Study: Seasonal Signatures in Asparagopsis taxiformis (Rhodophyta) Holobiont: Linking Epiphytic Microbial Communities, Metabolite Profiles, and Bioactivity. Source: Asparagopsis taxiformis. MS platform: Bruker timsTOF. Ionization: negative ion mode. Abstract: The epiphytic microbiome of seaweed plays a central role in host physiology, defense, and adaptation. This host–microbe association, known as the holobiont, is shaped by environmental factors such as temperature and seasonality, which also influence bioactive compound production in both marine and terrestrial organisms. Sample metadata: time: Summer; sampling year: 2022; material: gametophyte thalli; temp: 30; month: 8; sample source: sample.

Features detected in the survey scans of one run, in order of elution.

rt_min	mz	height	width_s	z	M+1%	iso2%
6.54	286.7393	8.4e3	12	-	-	-
6.54	230.8116	7.7e3	8	-	-	-
6.54	288.7382	4.2e3	50	-	-	-
6.56	182.8253	5.3e4	7	-	-	-
6.56	180.8273	3.0e4	6	-	-	-
6.56	184.8232	2.6e4	6	-	-	-
6.56	178.8446	8.1e3	5	-	-	-
6.56	180.8425	7.7e3	7	-	-	-
6.56	252.7520	5.6e3	24	-	-	-
6.56	250.7541	5.6e3	29	-	-	-
6.56	140.9195	3.8e3	8	-	-	-
6.56	118.9115	3.8e3	12	-	-	-
6.58	120.9095	3.7e3	13	-	-	-
6.61	124.9245	4.9e4	7	-	-	-
6.61	126.9224	4.4e4	7	-	-	-
6.61	138.9403	4.1e4	6	-	-	-
6.61	140.9382	3.8e4	7	-	-	-
6.61	446.7102	1.8e4	6	-	-	-
6.61	386.6887	1.7e4	6	-	-	-
6.61	432.6943	1.6e4	7	-	-	-
6.61	444.7122	1.2e4	6	-	-	-
6.61	448.7082	1.2e4	6	-	-	-
6.61	430.6965	1.1e4	6	-	-	-
6.61	434.6923	1.1e4	6	-	-	-
6.61	384.6907	1.0e4	6	-	-	-
6.61	388.6868	9.8e3	7	-	-	-
6.63	465.0924	9.1e3	9	1	24	109
6.66	445.1873	3.5e4	7	1	28	-
6.66	265.1087	9.8e3	6	-	-	-
6.66	771.3393	7.1e3	5	-	-	-
6.66	425.1584	5.0e3	6	-	-	-
6.66	145.0509	5.0e3	6	-	-	-
6.66	297.1534	4.4e3	10	-	-	-
6.68	265.1488	9.3e3	6	-	-	-
6.70	240.7519	1.5e4	6	-	-	-
6.70	238.7538	1.3e4	7	-	-	-
6.70	297.2077	6.0e3	6	-	-	-
6.70	236.7559	4.7e3	7	-	-	-
6.70	242.7501	3.8e3	7	-	-	-
6.75	291.2005	6.0e3	12	-	-	-
6.80	512.6848	4.7e3	5	-	-	-
6.82	211.1342	1.3e4	5	-	-	-
6.82	400.8685	9.0e3	64	-	-	-
6.82	167.1442	4.0e3	5	-	-	-
6.86	594.9643	4.2e3	5	-	-	-
6.89	311.1692	2.0e4	10	1	19	-
6.91	188.9396	2.4e4	95	-	-	-
6.91	122.9678	8.1e3	87	-	-	-
6.95	312.9148	5.3e3	67	-	-	-
6.97	242.7495	7.3e3	5	-	-	-
6.97	309.1745	4.9e3	5	-	-	-
6.99	238.7539	2.3e4	6	-	-	-
6.99	240.7519	2.1e4	5	-	-	-
6.99	334.8969	1.2e4	67	-	-	-
6.99	236.7559	7.8e3	5	-	-	-
7.00	294.9044	1.1e4	79	-	-	-
7.00	305.2162	5.2e3	10	-	-	-
7.02	206.9503	9.2e3	94	-	-	-
7.02	440.8611	4.5e3	63	-	-	-
7.04	228.9323	1.4e4	89	-	-	-
7.06	199.1705	9.8e3	6	-	-	-
7.15	325.1847	2.1e4	10	1	21	-
7.15	341.1976	4.9e3	5	-	-	-
7.20	293.1786	8.2e3	6	-	-	-
7.25	182.8251	8.6e3	7	-	-	-
7.25	180.8272	4.7e3	6	-	-	-
7.27	384.6733	2.0e4	7	-	-	-
7.27	386.6711	1.3e4	7	-	-	-
7.27	382.6751	1.3e4	7	-	-	-
7.27	380.6771	3.9e3	7	-	-	-
7.32	339.1821	6.3e3	5	-	-	-
7.32	295.1920	5.3e3	6	-	-	-
7.40	339.2006	1.6e4	10	1	23	-
7.40	355.2131	1.4e4	6	-	-	-
7.43	225.1868	7.1e3	5	-	-	-
7.45	323.2600	7.8e3	6	1	18	-
7.45	381.2287	5.6e3	13	1	22	-
7.45	653.3023	3.9e3	4	-	-	-
7.50	160.8433	7.9e3	6	-	-	-
7.50	162.8413	4.0e3	6	-	-	-
7.54	213.1863	5.3e3	7	-	-	-
7.57	280.8286	4.5e3	9	-	-	-
7.62	473.2832	1.1e4	5	1	28	-
7.76	768.8728	4.0e3	10	-	-	-
7.89	239.2023	1.0e4	7	-	-	-
7.89	233.1554	4.3e3	5	-	-	-
7.96	276.7999	1.1e4	94	-	-	-
7.98	255.2336	5.3e4	9	1	17	-
8.02	227.2021	1.5e5	6	1	15	1
8.07	297.2078	5.2e3	5	-	-	-
8.09	489.2852	4.9e3	6	-	-	-
8.11	429.2638	4.8e3	4	-	-	-
8.13	250.1455	5.2e3	5	-	-	-
8.19	240.7522	5.1e3	4	-	-	-
8.19	452.5815	4.5e3	5	-	-	-
8.19	238.7542	4.3e3	4	-	-	-
8.19	450.5838	4.0e3	4	-	-	-
8.21	341.2704	4.3e3	6	-	-	-
8.25	770.8874	6.0e3	9	1	24	65
8.29	205.1600	1.8e5	6	1	15	2
8.33	365.1979	3.7e3	6	-	-	-
8.37	253.2179	1.5e5	7	1	17	-
8.46	281.2492	1.1e4	14	1	24	-
8.46	431.6891	4.0e3	4	-	-	-
8.51	241.2178	1.2e5	7	1	18	-
8.55	353.3067	2.2e4	6	1	27	-
8.63	804.8647	4.0e3	22	-	-	-
8.63	768.8874	3.7e3	21	-	-	-
8.65	327.2912	1.2e4	6	1	24	-
8.65	184.8638	5.2e3	101	-	-	-
8.65	820.8609	5.1e3	18	1	27	-
8.65	429.2479	4.8e3	67	-	-	-
8.67	325.2392	2.0e4	7	1	21	-
8.67	484.3064	7.7e3	5	1	29	-
8.67	764.9230	4.8e3	22	-	-	-
8.67	786.8411	3.8e3	7	-	-	-
8.67	788.8382	3.7e3	10	-	-	-
8.69	800.8981	4.7e3	23	-	-	-
8.71	279.2335	2.4e4	6	1	20	-
8.71	230.8115	4.6e3	123	-	-	-
8.73	822.8584	3.7e3	20	-	-	-
8.77	352.3230	1.6e4	5	-	-	-
8.77	412.3434	1.1e4	7	-	-	-
8.77	306.2000	1.0e4	35	-	-	-
8.77	307.1959	4.0e3	28	-	-	-
8.80	351.2909	1.0e4	7	-	-	-
8.82	267.2334	3.0e4	9	1	19	-
8.82	534.3031	6.3e3	5	-	-	-
8.84	350.3068	6.9e3	9	1	22	-
8.84	332.7282	6.2e3	13	-	-	-
8.84	428.3388	5.9e3	9	-	-	-
8.86	372.9635	4.3e3	5	-	-	-
8.94	222.8266	1.0e4	50	-	-	-
8.94	224.8245	9.4e3	60	-	-	-
8.97	806.8802	4.0e3	18	-	-	-
8.99	255.2333	1.1e6	7	1	17	2
8.99	585.5289	1.1e4	7	1	44	-
8.99	323.2209	5.8e3	7	-	-	-
8.99	295.2262	4.0e3	7	-	-	-
8.99	770.9048	3.9e3	17	-	-	-
8.99	337.2365	3.7e3	7	-	-	-
9.01	822.8743	4.8e3	16	-	-	-
9.01	467.2319	4.0e3	75	-	-	-
9.03	768.9174	3.9e3	13	-	-	-
9.08	270.8128	2.0e4	52	-	-	-
9.08	716.9201	6.7e3	19	1	23	-
9.08	752.8955	6.1e3	20	1	26	57
9.08	714.9203	4.8e3	20	-	-	-
9.08	750.8940	4.1e3	31	-	-	-
9.08	798.8851	3.7e3	38	-	-	-
9.11	672.2941	1.3e4	17	1	32	-
9.14	658.2784	1.6e4	17	1	34	-
9.14	814.9135	1.0e4	14	1	30	66
9.14	264.1611	8.5e3	9	-	-	-
9.14	824.9420	4.6e3	27	-	-	-
9.14	732.9482	3.7e3	19	-	-	-
9.17	778.9398	1.9e4	20	1	25	38
9.17	874.8402	1.4e4	15	1	25	26
9.17	872.8434	1.1e4	16	1	27	-
9.17	910.8133	7.5e3	18	1	24	50
9.17	712.9839	5.4e3	15	-	-	-
9.17	908.8196	5.4e3	14	-	-	-
9.17	844.8344	4.7e3	24	-	-	-
9.17	750.9599	4.5e3	15	-	-	-
9.17	842.8330	3.7e3	20	-	-	-
9.20	281.2492	1.7e5	9	1	20	-
9.20	714.9831	4.8e3	16	-	-	-
9.20	920.8423	4.6e3	18	-	-	-
9.23	295.2647	1.6e4	9	1	20	-
9.23	434.2464	4.7e3	8	-	-	-
9.27	695.3125	3.2e4	6	1	41	-
9.27	681.2968	1.9e4	6	-	-	-
9.27	772.8752	4.8e3	23	1	23	80
9.30	890.8191	9.3e3	11	1	24	-
9.30	734.9014	5.6e3	19	-	-	-
9.30	936.8189	5.2e3	15	1	28	103
9.30	455.2720	3.8e3	38	-	-	-
9.33	269.2489	6.5e4	17	1	20	-
9.33	782.8877	5.5e4	13	1	25	67
9.33	690.2837	4.2e4	25	1	33	5
9.33	718.9327	2.5e4	21	1	23	28
9.33	878.7900	2.3e4	13	1	24	46
9.33	818.8638	2.1e4	15	1	20	95
9.33	876.7924	1.4e4	13	1	23	-
9.33	284.2605	1.3e4	32	1	20	-
9.33	754.9085	1.3e4	15	1	24	44
9.33	828.8923	1.1e4	19	1	27	79
9.33	764.9326	9.9e3	21	1	24	-
9.33	736.8991	9.4e3	19	1	24	48
9.33	914.7665	9.4e3	17	1	27	67
9.33	924.7931	9.2e3	15	1	23	70
9.33	752.9098	9.1e3	13	1	26	-
9.33	529.0783	9.0e3	17	1	24	63
9.33	786.8818	6.9e3	15	-	-	-
9.33	776.9557	6.9e3	13	1	25	-
9.33	624.9814	6.9e3	15	-	-	-
9.33	822.8591	6.5e3	19	-	-	-
9.33	912.7699	5.7e3	17	1	28	-
9.33	842.9070	5.5e3	21	1	28	66
9.33	622.9833	4.0e3	17	-	-	-
